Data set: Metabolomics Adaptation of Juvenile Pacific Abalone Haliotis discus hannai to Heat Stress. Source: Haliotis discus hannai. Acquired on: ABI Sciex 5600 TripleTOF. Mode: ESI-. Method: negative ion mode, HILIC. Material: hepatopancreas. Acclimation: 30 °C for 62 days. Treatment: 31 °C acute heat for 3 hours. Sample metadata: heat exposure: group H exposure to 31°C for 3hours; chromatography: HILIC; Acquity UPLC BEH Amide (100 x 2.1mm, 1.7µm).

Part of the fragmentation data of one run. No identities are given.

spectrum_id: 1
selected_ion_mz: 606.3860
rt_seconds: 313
productMz: [124.009, 154.021, 236.082, 351.135, 410.886, 479.670, 481.170, 481.849, 532.155, 588.277]
h: [44, 999, 22, 22, 22, 22, 87, 22, 22, 22]

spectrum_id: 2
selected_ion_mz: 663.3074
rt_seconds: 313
productMz: [79.958, 124.007, 125.012, 154.016, 157.020, 161.046, 165.039, 197.023, 207.063, 211.021, 215.068, 236.115, 253.131, 255.113, 293.178, 481.180, 505.127, 592.237]
h: [285, 999, 285, 666, 285, 285, 285, 285, 285, 285, 285, 285, 285, 285, 333, 333, 333, 333]

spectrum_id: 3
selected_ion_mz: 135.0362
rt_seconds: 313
productMz: [57.002, 64.010, 66.011, 72.993, 75.013, 76.971, 93.035, 99.925]
h: [500, 428, 428, 428, 500, 428, 428, 999]

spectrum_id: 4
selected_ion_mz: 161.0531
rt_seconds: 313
productMz: [45.002, 59.015, 60.992, 61.969, 65.997, 71.012, 72.971, 87.005, 101.060, 101.929, 108.021, 116.931]
h: [29, 136, 999, 29, 29, 34, 136, 29, 102, 29, 29, 29]

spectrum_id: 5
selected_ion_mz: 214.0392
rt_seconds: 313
productMz: [41.998, 57.979, 60.993, 61.990, 81.037, 82.070, 83.049, 97.001, 99.007, 109.993, 125.020, 130.083, 138.019, 150.984, 152.145, 168.137, 170.043]
h: [999, 500, 999, 428, 428, 428, 500, 428, 428, 428, 428, 500, 428, 428, 428, 428, 428]

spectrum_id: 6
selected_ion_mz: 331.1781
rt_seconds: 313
productMz: [41.998, 59.018, 60.902, 73.032, 74.025, 79.965, 82.037, 98.004, 108.050, 114.002, 127.049, 145.066, 160.998, 200.144, 241.062, 253.158, 257.149, 289.128]
h: [428, 500, 428, 500, 428, 428, 428, 428, 500, 500, 999, 999, 500, 500, 500, 500, 999, 500]

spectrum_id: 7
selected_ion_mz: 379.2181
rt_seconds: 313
productMz: [59.013, 61.985, 75.005, 79.958, 86.026, 87.008, 89.014, 91.032, 96.027, 98.026, 99.011, 116.035, 139.015, 141.017, 142.030, 167.082, 211.103, 334.042]
h: [666, 333, 285, 285, 285, 333, 285, 285, 285, 285, 285, 285, 333, 333, 285, 999, 333, 333]

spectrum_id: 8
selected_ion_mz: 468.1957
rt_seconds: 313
productMz: [61.988, 72.993, 87.009, 111.016, 113.024, 114.021, 121.033, 123.975, 133.049, 139.025, 142.043, 145.050, 149.990, 210.032, 210.999, 286.078, 408.147, 424.256]
h: [285, 285, 999, 285, 285, 285, 285, 333, 285, 285, 285, 285, 285, 666, 333, 333, 333, 333]

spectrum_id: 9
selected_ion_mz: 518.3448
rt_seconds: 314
productMz: [45.000, 61.990, 66.008, 83.015, 178.044, 179.063, 185.057, 195.092, 215.060, 230.082, 235.929, 299.105, 331.162, 340.155, 355.160, 398.139, 425.180, 455.280]
h: [333, 999, 333, 285, 285, 285, 333, 285, 285, 333, 285, 666, 333, 333, 333, 333, 333, 333]

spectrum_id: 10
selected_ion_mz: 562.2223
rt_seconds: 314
productMz: [61.991, 79.955, 89.029, 94.979, 96.963, 101.022, 110.025, 122.974, 124.012, 154.021, 155.054, 165.044, 201.027, 236.085, 317.128, 380.870, 499.332, 544.168]
h: [194, 83, 83, 83, 83, 83, 83, 83, 83, 999, 97, 97, 97, 97, 194, 97, 194, 97]

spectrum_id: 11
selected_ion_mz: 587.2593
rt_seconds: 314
productMz: [71.050, 72.999, 78.962, 87.008, 89.028, 116.043, 122.969, 124.014, 135.036, 154.021, 179.056, 282.105, 344.959, 483.164, 489.175, 499.316, 543.247, 562.124]
h: [105, 105, 105, 105, 105, 105, 105, 105, 105, 105, 999, 123, 123, 123, 123, 123, 123, 123]

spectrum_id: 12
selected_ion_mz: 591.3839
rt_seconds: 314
productMz: [72.991, 95.026, 122.972, 124.004, 125.014, 139.016, 147.061, 152.038, 155.000, 164.071, 170.059, 179.054, 182.028, 184.064, 198.026, 218.094, 220.978, 319.131]
h: [78, 91, 91, 91, 78, 999, 78, 78, 78, 78, 78, 91, 91, 78, 78, 78, 78, 91]

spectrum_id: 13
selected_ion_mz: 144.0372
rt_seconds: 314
productMz: [41.006, 42.000, 43.021, 82.033, 83.047, 86.022, 88.044, 92.066, 99.926, 100.047, 106.030]
h: [666, 999, 999, 333, 333, 285, 666, 285, 999, 285, 285]

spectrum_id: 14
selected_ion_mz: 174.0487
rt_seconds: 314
productMz: [41.999, 54.038, 57.030, 59.009, 65.999, 68.019, 69.000, 72.005, 72.994, 82.030, 87.008, 88.043, 98.129, 102.017, 112.039, 114.062, 137.940]
h: [999, 856, 999, 856, 856, 856, 856, 856, 856, 856, 856, 856, 856, 856, 856, 856, 856]

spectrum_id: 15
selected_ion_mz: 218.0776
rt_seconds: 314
productMz: [42.000, 57.036, 59.000, 60.019, 61.987, 96.045, 98.069, 102.063, 109.025, 110.021, 112.075, 118.918, 126.056, 126.908, 129.026, 140.987, 173.034, 200.086]
h: [500, 428, 500, 999, 428, 428, 428, 428, 428, 428, 428, 428, 428, 428, 428, 428, 428, 500]

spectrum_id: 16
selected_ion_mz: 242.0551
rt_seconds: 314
productMz: [41.997, 44.998, 59.014, 61.991, 78.958, 79.956, 96.971, 99.999, 109.044, 111.059, 114.060, 122.003, 124.015, 136.037, 138.026, 140.014, 152.083, 198.109]
h: [285, 666, 333, 999, 666, 285, 285, 285, 285, 285, 285, 285, 285, 285, 333, 666, 333, 333]

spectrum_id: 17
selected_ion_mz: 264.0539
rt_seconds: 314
productMz: [59.013, 61.987, 72.893, 79.956, 87.012, 96.041, 96.959, 100.038, 103.038, 104.050, 106.983, 114.017, 122.023, 124.001, 130.043, 140.044, 144.949, 178.057]
h: [428, 500, 428, 500, 428, 428, 428, 500, 428, 428, 428, 428, 428, 500, 428, 428, 428, 999]

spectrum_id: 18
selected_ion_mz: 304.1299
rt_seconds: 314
productMz: [41.999, 59.013, 61.988, 70.029, 74.030, 79.958, 80.919, 87.039, 97.041, 124.007, 158.094, 167.049, 169.066, 188.098, 189.014, 212.113, 230.071, 244.086]
h: [333, 285, 999, 285, 285, 333, 285, 285, 333, 999, 999, 333, 333, 666, 333, 333, 333, 666]

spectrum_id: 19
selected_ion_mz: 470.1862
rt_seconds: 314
productMz: [61.989, 83.013, 89.025, 101.019, 106.982, 113.018, 124.004, 128.032, 129.013, 130.093, 144.035, 152.034, 155.033, 158.998, 203.005, 410.251, 426.171, 452.122]
h: [999, 127, 127, 127, 127, 127, 127, 148, 127, 127, 127, 127, 127, 127, 148, 148, 148, 295]

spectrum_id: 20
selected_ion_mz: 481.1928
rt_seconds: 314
productMz: [85.028, 95.015, 103.002, 104.039, 110.028, 113.024, 145.049, 146.046, 175.025, 207.051, 229.081]
h: [127, 37, 52, 29, 24, 999, 130, 37, 212, 489, 231]

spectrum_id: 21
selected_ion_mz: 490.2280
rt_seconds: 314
productMz: [85.036, 100.041, 103.001, 110.029, 113.023, 114.020, 119.977, 124.003, 126.058, 130.025, 140.036, 142.050, 174.080, 175.027, 207.051, 229.087, 283.128, 481.174]
h: [82, 919, 164, 82, 453, 82, 164, 164, 164, 82, 82, 82, 328, 246, 410, 328, 410, 999]

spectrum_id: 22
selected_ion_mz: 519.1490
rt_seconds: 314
productMz: [55.021, 61.989, 110.021, 149.050, 154.042, 159.016, 179.026, 181.013, 207.051, 229.083, 240.970, 262.955, 283.126, 321.089, 322.968, 359.224, 447.095, 456.312]
h: [428, 500, 500, 428, 428, 500, 500, 500, 500, 500, 500, 500, 500, 500, 500, 500, 999, 500]

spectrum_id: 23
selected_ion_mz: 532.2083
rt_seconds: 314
productMz: [61.987, 78.919, 79.958, 96.960, 113.020, 124.009, 125.033, 126.037, 145.069, 154.035, 161.046, 165.035, 170.052, 173.089, 179.060, 180.063, 469.296, 488.178]
h: [500, 500, 250, 214, 214, 999, 250, 214, 214, 214, 214, 214, 214, 214, 250, 214, 500, 250]

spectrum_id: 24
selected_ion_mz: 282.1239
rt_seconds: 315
productMz: [41.998, 82.027, 96.016, 114.054, 123.053, 124.039, 139.020, 140.080, 142.047, 150.041, 152.078, 152.992, 167.049, 177.102, 195.090, 225.068, 237.999, 238.121]
h: [448, 90, 90, 448, 90, 869, 90, 179, 90, 90, 179, 269, 999, 90, 179, 90, 90, 179]

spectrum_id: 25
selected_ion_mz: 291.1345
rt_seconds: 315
productMz: [59.013, 61.988, 63.968, 70.029, 72.016, 74.029, 75.011, 78.958, 80.917, 83.016, 86.026, 87.012, 88.037, 98.023, 116.035, 130.054, 190.041, 231.037]
h: [999, 999, 428, 500, 428, 999, 428, 500, 428, 428, 500, 500, 500, 500, 999, 500, 500, 500]

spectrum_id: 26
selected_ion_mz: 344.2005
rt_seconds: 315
productMz: [44.013, 61.985, 68.025, 72.989, 78.960, 96.024, 96.963, 98.022, 111.004, 112.040, 113.029, 114.020, 114.994, 116.026, 122.977, 184.097, 284.264, 309.155]
h: [428, 500, 428, 428, 428, 428, 428, 500, 428, 428, 500, 428, 500, 500, 428, 500, 999, 500]

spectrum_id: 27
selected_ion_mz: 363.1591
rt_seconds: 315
productMz: [61.988, 71.050, 78.958, 86.031, 87.008, 88.037, 94.986, 98.066, 110.984, 112.040, 116.071, 122.983, 130.053, 142.048, 160.062, 170.063, 208.968, 273.056]
h: [58, 58, 58, 58, 999, 58, 58, 67, 58, 58, 58, 135, 337, 67, 202, 67, 67, 67]

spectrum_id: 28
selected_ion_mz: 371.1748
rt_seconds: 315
productMz: [59.012, 61.986, 71.015, 80.917, 81.034, 83.047, 96.963, 98.065, 109.040, 128.041, 130.054, 197.007, 201.073, 243.178, 244.179, 309.145, 353.182, 354.210]
h: [999, 333, 333, 286, 286, 286, 286, 666, 286, 666, 333, 333, 333, 333, 666, 333, 333, 666]

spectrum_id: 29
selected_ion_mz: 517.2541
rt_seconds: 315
productMz: [61.988, 62.985, 83.049, 167.045, 185.053, 256.095, 284.124, 298.143, 301.153, 331.149, 355.171, 367.151, 370.189, 371.244, 393.174, 424.177, 454.291, 499.225]
h: [749, 250, 500, 250, 500, 250, 250, 250, 500, 250, 999, 250, 250, 500, 250, 250, 250, 500]

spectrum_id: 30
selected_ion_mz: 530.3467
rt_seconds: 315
productMz: [41.999, 61.988, 83.017, 89.024, 96.009, 96.959, 124.007, 125.036, 126.009, 131.046, 200.048, 225.087, 293.043, 306.052, 343.074, 404.089, 450.316, 468.319]
h: [36, 294, 36, 36, 36, 36, 36, 999, 36, 36, 41, 41, 41, 125, 41, 166, 41, 41]
